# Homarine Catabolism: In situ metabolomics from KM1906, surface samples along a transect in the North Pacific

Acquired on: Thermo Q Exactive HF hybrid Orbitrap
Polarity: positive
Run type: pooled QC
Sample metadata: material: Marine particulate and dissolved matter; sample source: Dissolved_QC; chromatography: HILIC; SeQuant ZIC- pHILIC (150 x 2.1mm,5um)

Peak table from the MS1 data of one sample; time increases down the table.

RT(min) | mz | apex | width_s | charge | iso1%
13.56 | 140.082 | 2.2e4 | 70 | - | -
13.56 | 89.060 | 2.0e4 | 92 | - | -
13.56 | 115.051 | 2.0e4 | 16 | - | -
13.56 | 213.078 | 2.0e4 | 15 | - | -
13.56 | 342.107 | 2.0e4 | 12 | - | -
13.56 | 272.143 | 1.8e4 | 33 | - | -
13.56 | 212.165 | 1.8e4 | 19 | - | -
13.56 | 314.147 | 1.7e4 | 16 | - | -
13.56 | 218.896 | 1.7e4 | 11 | - | -
13.57 | 184.181 | 5.8e4 | 111 | - | -
13.57 | 329.280 | 1.9e4 | 16 | - | -
13.57 | 227.264 | 1.9e4 | 49 | - | -
13.57 | 370.982 | 1.8e4 | 14 | - | -
13.57 | 290.009 | 1.8e4 | 5 | - | -
13.57 | 232.114 | 1.7e4 | 25 | - | -
13.60 | 222.965 | 3.7e4 | 23 | - | -
13.60 | 333.056 | 2.8e4 | 32 | - | -
13.60 | 82.053 | 1.9e4 | 22 | - | -
13.60 | 156.077 | 1.9e4 | 21 | - | -
13.62 | 78.956 | 3.6e4 | 90 | - | -
13.62 | 124.041 | 2.5e4 | 18 | - | -
13.62 | 70.041 | 2.1e4 | 14 | - | -
13.62 | 108.081 | 1.8e4 | 26 | - | -
13.65 | 335.979 | 3.3e4 | 32 | - | -
13.65 | 420.333 | 2.4e4 | 68 | - | -
13.65 | 84.058 | 1.8e4 | 15 | - | -
13.65 | 93.045 | 1.7e4 | 54 | - | -
13.67 | 294.973 | 1.9e4 | 23 | - | -
13.67 | 212.936 | 1.7e4 | 71 | - | -
13.70 | 473.898 | 2.8e4 | 18 | - | -
13.70 | 226.937 | 2.1e4 | 38 | - | -
13.70 | 230.175 | 2.1e4 | 77 | - | -
13.70 | 506.853 | 1.8e4 | 38 | - | -
13.70 | 334.945 | 1.8e4 | 10 | - | -
13.70 | 346.982 | 1.7e4 | 47 | - | -
13.70 | 250.892 | 1.7e4 | 21 | - | -
13.70 | 133.134 | 1.7e4 | 10 | - | -
13.71 | 220.926 | 3.7e4 | 43 | - | -
13.71 | 344.076 | 1.9e4 | 5 | - | -
13.71 | 242.908 | 1.9e4 | 16 | - | -
